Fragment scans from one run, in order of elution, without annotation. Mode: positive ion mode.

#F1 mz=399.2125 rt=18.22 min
399.211 100
397.327 4
389.149 3
381.301 3
376.976 3
323.233 3
299.118 3
296.290 3
295.118 3
281.166 3
213.015 3
194.117 3
182.172 3
155.859 3
147.966 3
137.106 3
133.086 3
85.031 4

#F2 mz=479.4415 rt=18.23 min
479.437 100
463.436 12
462.432 24
461.433 51
441.304 25
422.367 11
421.352 31
415.229 10
409.107 13
351.127 10
322.344 10
321.325 28
250.223 11
225.136 11
197.098 10
170.074 11
164.011 15
125.111 12

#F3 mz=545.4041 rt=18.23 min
545.403 100
539.084 7
510.346 10
485.167 7
483.271 9
450.523 9
448.700 8
422.021 10
384.908 8
341.170 8
317.129 12
313.806 8
283.263 8
264.928 12
245.121 9
173.083 9
165.083 7
140.988 8

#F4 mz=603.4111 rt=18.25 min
603.406 100
600.424 6
600.178 7
559.477 8
545.433 6
530.244 6
437.218 5
401.937 6
399.168 6
396.842 7
385.178 6
329.255 7
296.866 6
247.101 6
226.946 6
173.080 13
162.919 6
129.986 6

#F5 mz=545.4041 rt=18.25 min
545.403 100
543.360 6
526.332 8
505.202 6
504.170 6
482.667 8
453.352 8
429.516 7
411.426 7
411.107 8
399.193 7
389.820 7
380.396 9
361.204 7
305.927 6
233.162 7
220.061 6
129.995 7

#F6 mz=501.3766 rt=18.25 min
501.373 100
499.365 16
499.330 9
499.282 8
437.242 8
402.225 8
400.208 8
394.479 7
361.318 8
353.061 8
337.135 7
291.879 6
265.964 11
226.954 7
184.898 8
173.077 7
158.963 7
140.993 7

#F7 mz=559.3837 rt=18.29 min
559.379 100
557.406 4
552.450 4
518.964 4
518.838 4
499.522 4
492.899 4
474.099 5
418.015 4
376.334 5
371.160 4
362.926 4
321.211 4
234.144 4
161.088 4
135.014 5
129.981 4
123.117 4

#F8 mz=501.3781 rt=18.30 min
501.376 100
499.838 5
499.301 9
486.420 5
483.287 6
459.027 6
411.796 5
379.231 6
346.357 5
333.010 5
325.257 5
264.915 6
240.268 5
226.949 5
213.009 5
191.092 5
141.163 5
127.113 5

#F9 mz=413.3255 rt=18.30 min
413.321 100
411.800 6
411.336 6
411.259 6
393.241 6
392.307 5
390.452 6
386.283 7
372.150 7
371.172 18
365.981 9
265.183 6
263.188 7
248.171 9
201.223 8
135.964 6
125.135 5

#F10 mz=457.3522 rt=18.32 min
457.348 100
455.311 16
455.267 4
422.213 3
418.023 3
411.251 3
393.222 4
386.334 3
384.759 3
350.284 4
329.218 4
327.844 3
324.730 4
292.702 3
254.136 4
175.038 3
174.935 3
151.151 4

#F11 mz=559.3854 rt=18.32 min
559.381 100
557.021 9
518.425 5
513.371 6
468.189 6
411.469 6
394.897 7
373.117 6
352.298 6
347.080 5
343.305 6
327.768 6
319.046 5
305.047 5
217.107 6
185.111 6
161.103 5
61.951 6

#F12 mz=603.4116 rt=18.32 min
603.404 100
601.511 8
601.386 7
587.450 9
571.568 8
565.953 10
557.411 9
546.288 10
464.296 7
455.317 10
348.992 7
304.977 7
290.106 9
261.136 7
226.952 7
173.077 12
158.963 10
129.984 9

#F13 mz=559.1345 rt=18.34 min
559.131 100
557.444 6
557.384 4
556.395 5
556.349 4
555.022 4
542.532 4
486.681 5
458.316 4
457.116 5
441.352 4
400.000 5
397.874 4
360.063 4
339.364 4
337.149 4
283.058 4
136.097 5

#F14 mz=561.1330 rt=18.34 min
561.128 39
559.500 6
559.381 74
559.133 100
546.526 4
537.915 5
524.229 4
519.501 4
444.850 4
433.949 4
432.268 4
352.284 6
348.131 4
273.105 5
233.171 5
209.209 4
174.128 5
173.079 5

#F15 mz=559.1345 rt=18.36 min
559.133 100
557.492 3
557.422 3
556.839 2
556.346 2
523.702 2
521.554 3
514.564 2
498.577 2
481.536 2
461.775 3
373.113 3
373.080 3
359.071 2
339.368 2
225.053 3
168.797 2
158.966 2

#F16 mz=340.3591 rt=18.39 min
340.357 100
338.328 4
338.238 8
337.142 8
304.196 8
279.028 8
267.031 7
240.241 7
228.222 9
219.179 11
211.811 11
154.159 7
153.047 7
135.000 7
122.060 10
100.079 8

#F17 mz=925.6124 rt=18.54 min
925.604 41
923.143 9
923.009 47
922.014 100
888.253 10
818.310 10
791.013 18
779.436 10
735.997 10
677.997 11
677.958 10
384.392 11
349.179 11
337.138 14
334.366 9
261.132 24
173.079 9
135.976 14

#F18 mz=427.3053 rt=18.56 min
427.303 100
425.351 8
374.421 6
373.340 8
366.381 7
317.738 8
300.958 6
293.796 7
244.171 6
242.247 6
241.120 6
235.077 7
226.955 6
214.219 7
207.872 6
173.079 7
171.004 8
170.086 6

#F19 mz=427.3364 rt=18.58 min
427.336 100
420.485 5
408.274 6
380.830 6
360.202 6
346.680 6
339.973 6
336.345 7
321.753 6
306.902 5
300.852 5
289.849 6
289.131 6
282.720 5
276.192 5
274.913 5
173.001 5
157.094 5

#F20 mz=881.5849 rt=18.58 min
881.577 83
852.792 9
511.340 10
460.406 9
459.361 10
435.301 9
396.877 10
388.312 11
320.277 11
273.240 10
265.952 9
233.186 9
218.107 30
217.104 100
191.026 10
165.200 9
158.968 10
136.031 12

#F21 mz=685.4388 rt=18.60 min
685.436 100
683.512 12
674.002 10
627.403 10
617.497 12
603.536 10
583.377 11
556.739 10
438.788 10
433.244 11
408.958 10
300.291 11
282.271 11
264.270 10
217.108 10
215.146 13
210.995 10
149.135 10

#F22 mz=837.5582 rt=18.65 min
837.554 100
835.699 12
797.639 9
532.445 10
496.335 10
483.270 9
419.188 11
415.261 10
405.095 11
393.278 10
370.266 9
282.954 10
279.184 10
262.127 11
236.140 9
200.040 10
173.079 38
129.991 11

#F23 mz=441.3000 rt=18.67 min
441.297 100
439.379 10
439.309 7
439.239 9
439.193 6
438.409 9
438.227 10
433.858 8
422.368 6
408.765 6
407.760 6
374.210 6
371.136 7
336.072 6
291.892 8
219.150 6
184.896 8
165.969 6

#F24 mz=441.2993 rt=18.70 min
441.295 100
439.231 9
438.951 7
438.410 7
438.231 8
426.382 9
421.370 11
421.257 8
385.181 8
383.363 7
321.325 7
287.060 10
285.215 7
229.065 8
177.151 7
173.082 13
172.988 7
151.076 7

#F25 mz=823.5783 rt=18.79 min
823.573 100
818.629 8
729.660 7
676.749 7
484.242 6
483.358 7
433.302 7
387.152 7
385.161 7
347.270 7
334.403 7
302.217 7
261.125 7
217.101 7
215.167 9
197.072 7
177.106 8
163.140 9

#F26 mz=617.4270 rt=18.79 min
617.421 100
615.497 26
615.444 8
615.395 9
614.378 9
613.350 10
607.950 10
583.449 8
475.335 7
463.340 9
447.275 8
339.283 8
326.976 9
315.154 8
217.105 9
184.889 8
173.078 22
171.004 9

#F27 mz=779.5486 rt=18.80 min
779.548 100
685.449 11
606.924 9
603.668 10
576.489 10
576.432 11
500.435 10
441.293 11
409.763 10
394.099 10
377.919 9
368.178 11
358.128 9
315.755 13
314.205 11
265.965 10
245.221 10
184.070 17

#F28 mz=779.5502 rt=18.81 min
779.547 100
755.304 6
738.965 6
599.479 6
513.299 6
441.297 6
427.397 7
427.262 7
410.246 6
365.140 7
361.290 6
253.099 6
231.762 6
207.990 6
185.119 8
184.070 6
158.970 6
104.925 6

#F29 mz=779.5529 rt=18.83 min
779.548 100
777.997 4
777.638 5
776.512 4
633.674 4
569.851 6
441.292 7
437.192 5
400.302 4
365.247 4
363.164 5
361.260 4
350.231 4
329.200 5
291.219 4
210.117 4
184.072 6
175.133 4

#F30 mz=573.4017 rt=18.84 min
573.393 100
569.865 9
536.456 8
509.145 9
483.002 10
458.324 9
448.395 11
441.292 9
421.244 10
404.086 10
380.305 9
304.963 9
301.221 12
171.061 9
163.069 9
141.051 10
136.115 10
68.065 13

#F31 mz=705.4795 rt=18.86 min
705.475 100
702.958 5
607.425 5
581.993 5
563.477 13
521.357 5
487.132 6
462.411 4
442.285 7
399.232 5
390.181 5
361.291 5
337.211 5
315.801 4
269.077 5
264.265 5
217.115 5
103.060 6

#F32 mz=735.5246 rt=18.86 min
735.525 100
733.460 8
733.347 6
705.361 7
690.832 6
657.018 7
606.861 6
453.408 9
441.286 9
438.780 9
411.167 6
341.254 7
337.313 6
327.257 6
323.960 6
291.209 6
237.166 7
217.107 6

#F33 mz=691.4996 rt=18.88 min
691.490 100
689.644 7
689.425 8
689.362 8
688.416 8
687.440 8
633.003 8
605.360 8
531.420 11
441.303 8
428.480 8
396.199 8
297.069 8
295.141 8
293.134 7
289.127 8
233.128 8
214.157 8

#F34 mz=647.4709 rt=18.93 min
647.470 100
645.548 10
645.501 16
645.420 13
644.575 9
644.403 19
613.401 12
513.386 9
466.517 9
419.278 9
345.662 9
276.974 10
273.102 10
226.084 12
218.099 10
217.103 36
173.132 10
157.099 10

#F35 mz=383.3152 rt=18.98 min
383.313 100
381.301 4
379.212 4
364.776 5
343.136 4
338.340 4
332.360 4
321.293 4
317.207 4
254.041 4
198.966 4
193.111 4
169.117 4
136.113 4
135.109 5
129.993 6
125.967 4
100.923 4

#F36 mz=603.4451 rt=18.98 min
603.439 100
601.483 5
584.344 5
568.485 5
547.834 5
475.418 5
467.045 5
359.145 5
309.044 5
272.181 6
255.155 5
250.179 7
243.180 5
220.806 5
217.022 5
185.111 5
174.078 8
173.078 8

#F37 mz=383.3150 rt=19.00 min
383.313 100
381.220 4
347.214 4
338.339 7
331.247 4
323.204 5
320.940 5
301.180 4
299.128 5
244.075 4
241.300 4
211.090 4
182.959 4
147.160 4
142.954 4
139.136 4
129.990 4
123.058 5

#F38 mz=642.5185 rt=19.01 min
640.585 58
640.412 50
625.499 100
601.153 75
569.197 42
499.341 43
495.404 46
441.295 47
389.077 41
366.740 38
263.214 47
255.241 41
224.172 44
196.068 41
177.130 39
142.003 40
137.108 45
130.079 41

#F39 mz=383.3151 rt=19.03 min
383.312 100
381.298 8
316.977 8
298.932 7
271.220 7
261.096 7
175.009 7
159.973 8
129.984 7

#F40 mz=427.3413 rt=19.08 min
427.340 100
425.358 4
423.265 4
387.219 4
386.213 3
347.181 4
337.138 3
320.676 4
315.282 4
313.323 4
308.862 4
306.181 4
289.134 3
269.277 4
239.132 4
173.079 4
131.073 5
100.030 4

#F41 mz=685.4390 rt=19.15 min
685.434 100
683.537 7
669.071 7
650.417 9
441.312 12
417.816 7
383.323 11
367.234 8
343.987 8
283.269 9
282.275 7
270.286 9
218.096 9
203.156 7
193.091 8
191.133 8
175.125 8
101.065 7

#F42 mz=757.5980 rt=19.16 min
755.681 5
733.368 6
442.306 8
441.293 19
428.283 5
374.976 5
341.294 11
341.243 4
340.288 30
339.362 4
339.287 100
329.745 4
326.281 4
316.190 4
166.120 4
151.154 5
88.926 4
87.080 4

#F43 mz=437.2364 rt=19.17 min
437.237 100
435.159 17
421.356 25
411.247 17
375.363 17
357.354 32
353.083 19
339.290 34
321.146 17
305.164 21
301.286 28
299.011 17
292.198 20
273.187 19
214.956 17
174.081 16
173.082 23
100.075 17

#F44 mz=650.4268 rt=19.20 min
650.419 100
648.434 22
648.353 10
647.944 16
647.437 73
646.874 10
617.304 10
589.478 13
527.825 10
384.259 15
381.343 11
339.286 11
233.079 10
218.102 12
217.107 11
210.974 11
172.796 10
129.993 12

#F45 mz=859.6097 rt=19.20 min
857.569 9
857.205 10
857.190 5
855.792 6
855.723 6
855.226 5
855.166 6
514.847 6
442.298 25
441.970 5
441.295 100
423.117 4
415.309 6
404.987 6
384.306 5
315.154 10
262.942 5
251.134 5

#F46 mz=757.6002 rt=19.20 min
755.698 20
755.455 15
737.616 10
699.589 10
671.503 10
481.351 17
468.409 10
425.076 9
340.287 11
339.285 100
337.174 9
335.171 10
325.247 10
298.110 12
279.869 12
232.979 11
162.051 10
129.984 10

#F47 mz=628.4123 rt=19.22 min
628.407 100
626.630 10
626.416 11
625.929 12
625.622 10
584.911 8
563.456 8
441.293 16
407.321 10
396.223 8
354.854 8
277.106 8
233.170 8
215.146 9
187.112 9
181.951 8
173.079 11
159.143 10

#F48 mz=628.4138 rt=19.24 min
628.405 100
626.618 7
626.399 8
625.643 10
446.837 7
441.312 6
435.160 7
435.102 7
415.358 8
389.796 7
373.159 7
312.309 7
284.916 7
272.174 7
250.116 8
225.267 8
201.130 7
173.081 6

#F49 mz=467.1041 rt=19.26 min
467.099 100
465.379 5
465.274 4
404.250 4
386.216 4
385.255 4
305.095 4
298.154 4
265.963 4
238.206 4
226.251 4
225.150 4
212.097 5
204.139 5
197.150 4
172.130 4
149.028 5
129.993 4

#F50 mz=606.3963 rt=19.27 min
606.394 100
604.871 9
604.401 12
603.904 10
603.535 12
603.409 15
603.247 12
587.532 11
503.342 12
456.288 10
455.312 9
360.950 9
304.979 9
283.252 10
221.146 9
218.943 10
217.103 9
191.028 9

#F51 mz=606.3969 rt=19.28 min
606.393 100
604.405 9
603.403 10
595.408 5
584.362 3
567.472 3
556.551 3
313.309 4
301.145 3
271.988 3
247.060 3
243.152 3
232.129 3
199.097 3
174.082 3
173.079 10
139.973 3
133.081 3

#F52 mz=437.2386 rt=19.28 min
437.237 100
422.367 21
419.375 13
413.421 13
395.396 13
383.363 15
358.357 24
357.352 45
305.116 12
302.293 14
299.903 15
290.703 12
288.684 13
224.205 13
135.973 13
133.067 14
101.075 13
99.029 13

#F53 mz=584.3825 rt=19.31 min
584.384 100
582.852 13
582.402 14
582.337 11
581.880 12
581.484 11
574.040 11
564.481 15
527.135 12
500.003 12
472.791 12
461.252 11
441.287 13
309.187 10
288.163 14
230.939 11
219.123 10
210.154 11

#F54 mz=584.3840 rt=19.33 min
584.381 100
582.468 6
582.159 6
581.905 6
581.272 6
573.385 6
522.630 5
462.766 6
441.309 6
417.315 5
371.987 6
332.211 5
321.139 5
276.142 5
252.147 5
225.037 5
173.079 5
134.116 5

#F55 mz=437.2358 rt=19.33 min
437.234 100
421.359 17
414.425 12
371.175 12
358.352 24
357.354 28
352.062 12
341.312 11
339.351 29
337.265 13
321.346 13
310.858 11
251.276 12
221.134 11
179.018 15
173.079 13
125.142 12
97.050 13

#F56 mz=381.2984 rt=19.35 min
381.296 100
379.215 7
379.175 6
378.816 10
370.312 6
367.204 6
360.217 6
357.227 7
317.182 7
311.009 6
308.819 7
302.171 7
270.931 7
214.971 5
210.914 6
146.953 8
141.160 6
129.990 8

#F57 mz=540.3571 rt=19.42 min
540.354 100
538.388 10
537.872 6
536.730 5
472.079 6
455.282 5
442.304 20
441.297 24
417.731 6
348.915 5
321.172 5
315.155 5
302.919 6
289.223 7
265.161 5
255.140 6
162.029 5
153.074 5

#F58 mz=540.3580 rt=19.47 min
540.356 100
538.587 4
538.379 5
537.584 5
530.364 3
525.310 3
490.160 4
442.304 5
441.296 9
417.723 3
312.254 3
299.163 3
276.150 3
232.132 3
211.114 3
173.076 3
166.085 3
124.090 3

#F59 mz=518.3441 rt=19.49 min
518.342 100
516.370 15
515.843 4
515.351 7
508.328 3
507.369 4
503.392 3
481.190 3
449.374 3
449.294 4
433.203 3
381.304 3
342.701 3
287.175 4
233.192 3
232.123 3
217.107 3
166.089 3

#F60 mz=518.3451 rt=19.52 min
518.342 100
516.465 3
516.364 12
516.279 3
515.886 3
515.348 10
508.836 3
508.346 5
507.351 3
477.310 3
386.725 3
385.200 3
368.289 3
289.252 3
276.159 3
254.142 3
239.051 3
173.076 5

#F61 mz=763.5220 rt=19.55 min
761.594 69
760.553 84
742.645 69
682.460 87
661.944 100
590.154 76
551.084 82
495.004 85
473.311 73
441.234 69
314.243 73
284.096 66
243.184 85
221.086 71
206.137 76
182.077 74
160.184 69
142.941 71

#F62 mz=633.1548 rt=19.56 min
633.150 100
631.533 3
631.427 13
631.263 4
630.544 3
598.179 3
587.592 3
496.320 3
462.997 3
449.306 3
369.164 3
358.071 3
356.081 3
301.062 4
299.321 3
162.125 3
157.106 3
135.005 3

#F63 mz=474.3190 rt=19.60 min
474.316 100
472.247 9
472.107 11
471.341 13
470.876 8
423.744 12
421.224 9
401.319 8
369.026 10
365.982 9
351.201 10
337.156 9
304.918 10
277.921 9
265.960 14
196.843 9
195.105 13
184.885 9

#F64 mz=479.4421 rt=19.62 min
479.440 100
477.318 19
477.094 11
476.094 10
463.432 17
462.430 36
461.430 66
459.343 12
459.121 10
441.294 16
421.355 28
415.301 10
321.326 38
243.938 10
241.182 10
229.218 10
217.101 18
125.102 10

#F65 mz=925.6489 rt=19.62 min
925.642 100
923.021 26
922.022 68
848.154 9
830.837 9
752.943 10
744.453 9
741.160 10
679.023 9
618.862 9
554.402 10
529.266 9
515.212 9
459.061 9
261.129 19
257.820 10
238.037 11
182.021 9

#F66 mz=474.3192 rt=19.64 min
474.315 100
472.314 9
472.261 9
471.374 6
471.317 6
457.280 5
448.479 5
440.381 7
417.295 5
381.300 5
371.162 10
347.135 5
340.915 6
337.133 7
302.123 6
251.137 8
197.005 7
116.053 6

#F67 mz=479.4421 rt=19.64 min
479.438 100
476.277 8
473.237 9
463.426 12
462.433 17
461.426 29
441.292 45
423.370 9
421.367 36
421.235 7
405.363 11
345.291 8
321.325 35
318.267 8
303.820 8
225.140 13
125.135 7
125.107 9

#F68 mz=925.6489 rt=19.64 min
925.640 100
923.015 30
922.680 8
922.006 58
921.550 11
893.836 8
820.998 9
741.632 9
719.860 9
665.985 8
503.310 9
469.333 9
364.901 9
343.980 9
265.148 10
261.122 19
198.006 9
179.002 10

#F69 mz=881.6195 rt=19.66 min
881.610 100
879.798 7
878.829 7
791.518 8
748.554 7
718.125 8
498.371 7
474.819 8
441.285 9
419.233 7
385.220 6
349.179 7
276.854 7
228.998 7
226.955 10
218.105 11
217.104 49
212.919 6

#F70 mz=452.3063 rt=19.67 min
452.304 100
450.298 7
449.184 7
435.343 8
429.722 10
420.489 9
372.153 9
371.155 7
337.138 9
329.233 10
318.200 10
289.138 8
235.263 8
217.110 7
195.060 10
157.121 9
140.978 10
129.975 7

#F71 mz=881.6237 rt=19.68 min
881.620 100
834.582 3
767.094 3
737.903 4
643.523 4
606.903 3
585.475 3
545.214 5
523.609 3
453.421 3
441.306 9
404.887 4
401.945 6
218.107 10
217.106 48
175.043 3
167.019 4
93.906 4

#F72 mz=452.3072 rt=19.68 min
452.304 100
450.256 6
450.214 7
449.292 6
433.402 6
408.242 8
385.228 8
385.173 9
385.142 7
365.091 6
316.173 6
315.133 6
268.702 8
254.142 7
210.114 7
181.949 6
173.076 7
111.904 7

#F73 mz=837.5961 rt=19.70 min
837.591 100
835.520 9
834.742 7
775.535 6
723.084 6
614.375 7
519.831 6
471.054 6
459.424 6
456.086 6
428.996 6
362.928 6
270.974 6
249.141 6
214.044 9
173.079 26
171.173 7
171.146 7

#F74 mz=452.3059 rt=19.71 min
452.302 100
414.965 8
399.355 8
396.223 8
380.318 9
365.852 9
361.075 8
352.343 8
342.712 9
301.135 7
299.269 7
279.117 8
276.159 9
226.146 9
223.107 7
206.907 7
197.156 7
145.958 10

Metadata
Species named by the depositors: Microbial and fungal isolates from lichen
Acquired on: maXis
Material: agar culture extract
Data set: Lichen isolates
Accession: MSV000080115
